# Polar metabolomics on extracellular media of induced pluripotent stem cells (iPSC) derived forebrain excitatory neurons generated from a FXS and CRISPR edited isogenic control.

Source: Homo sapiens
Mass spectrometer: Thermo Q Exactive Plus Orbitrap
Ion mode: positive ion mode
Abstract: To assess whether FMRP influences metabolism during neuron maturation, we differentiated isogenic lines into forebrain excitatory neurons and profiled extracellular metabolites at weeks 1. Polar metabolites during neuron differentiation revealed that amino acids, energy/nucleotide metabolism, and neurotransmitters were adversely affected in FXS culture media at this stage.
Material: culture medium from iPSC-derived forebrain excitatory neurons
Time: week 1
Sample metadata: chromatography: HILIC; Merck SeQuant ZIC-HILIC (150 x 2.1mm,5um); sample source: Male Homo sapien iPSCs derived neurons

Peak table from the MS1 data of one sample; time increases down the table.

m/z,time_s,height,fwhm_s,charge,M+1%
221.074,79,3.1e4,13,-,-
272.186,79,2.5e4,13,-,-
209.201,80,4.8e4,26,-,-
118.123,80,4.3e4,103,-,-
232.170,80,2.9e4,19,-,-
337.296,82,4.2e4,35,-,-
201.160,82,4.2e4,51,-,-
102.055,82,3.6e4,70,-,-
141.051,82,3.5e4,71,-,-
168.946,82,2.8e4,29,-,-
105.066,82,2.7e4,13,-,-
211.144,83,3.3e4,31,-,-
126.075,83,3.1e4,13,-,-
257.960,83,3.0e4,9,-,-
290.124,83,2.9e4,15,-,-
127.062,83,2.7e4,12,-,-
177.066,83,2.4e4,10,-,-
137.090,85,4.1e4,23,-,-
237.164,85,3.6e4,41,-,-
175.090,85,3.1e4,23,-,-
112.059,85,2.2e4,9,-,-
157.989,86,3.8e4,84,-,-
215.158,86,3.7e4,35,-,-
153.139,86,2.6e4,12,-,-
118.082,87,9.3e4,42,-,-
159.100,87,4.2e4,66,-,-
252.025,87,3.4e4,54,-,-
150.027,87,2.8e4,12,-,-
114.075,89,3.3e4,22,-,-
149.060,90,2.9e4,34,-,-
213.123,92,4.0e4,86,-,-
141.983,92,3.5e4,76,-,-
170.081,93,3.3e4,35,-,-
221.074,93,3.2e4,10,-,-
141.139,93,3.1e4,42,-,-
128.082,95,2.0e5,119,-,-
118.091,95,1.0e5,48,-,-
128.107,95,9.8e4,121,-,-
71.061,95,4.3e4,57,-,-
158.986,95,4.0e4,13,-,-
163.075,95,3.5e4,32,-,-
193.002,95,2.9e4,19,-,-
160.133,95,2.7e4,15,-,-
178.072,95,2.6e4,23,-,-
206.154,96,2.1e5,55,1,19
87.056,96,1.5e5,122,-,-
184.133,96,3.5e4,23,-,-
178.133,96,3.1e4,25,-,-
234.149,96,2.8e4,10,-,-
164.128,96,2.6e4,19,-,-
118.074,96,2.6e4,6,-,-
190.134,96,2.4e4,17,-,-
212.106,98,5.0e4,20,-,-
147.081,98,3.7e4,28,-,-
335.158,98,3.2e4,28,-,-
111.044,98,3.0e4,15,-,-
105.074,98,2.9e4,20,-,-
112.076,99,6.5e4,119,-,-
203.184,99,3.7e4,12,-,-
209.013,99,3.3e4,16,-,-
226.012,101,1.1e5,32,-,-
120.056,101,5.9e4,119,-,-
101.060,101,4.7e4,25,-,-
112.040,101,4.3e4,106,-,-
192.088,101,4.3e4,22,-,-
180.077,101,4.2e4,105,-,-
182.129,101,3.7e4,15,-,-
125.038,101,3.4e4,34,-,-
174.149,101,3.3e4,13,-,-
128.144,101,3.3e4,32,-,-
257.960,101,3.1e4,19,-,-
195.122,102,7.9e4,58,-,-
208.133,102,4.8e4,51,-,-
83.086,102,3.5e4,35,-,-
198.124,102,3.4e4,22,-,-
210.197,103,7.3e4,45,-,-
133.080,103,4.6e4,39,-,-
75.056,105,5.7e4,119,-,-
182.118,105,4.3e4,109,-,-
212.085,105,3.8e4,15,-,-
118.083,106,8.4e4,17,-,-
178.116,106,6.4e4,19,-,-
225.123,106,4.2e4,26,-,-
192.077,106,4.1e4,39,-,-
191.085,106,3.8e4,32,-,-
277.095,106,3.8e4,17,-,-
118.092,106,3.3e4,38,-,-
186.149,106,3.1e4,25,-,-
160.087,106,3.0e4,13,-,-
136.087,108,4.0e5,121,-,-
140.082,108,3.9e5,121,-,-
125.071,108,3.5e5,121,-,-
115.087,108,3.0e5,114,-,-
85.077,108,3.0e5,118,-,-
126.066,108,2.9e5,119,-,-
109.076,108,2.8e5,121,-,-
155.154,108,2.4e5,61,-,-
134.071,108,2.0e5,119,-,-
125.082,108,1.9e5,119,-,-
182.048,108,1.7e5,20,-,-
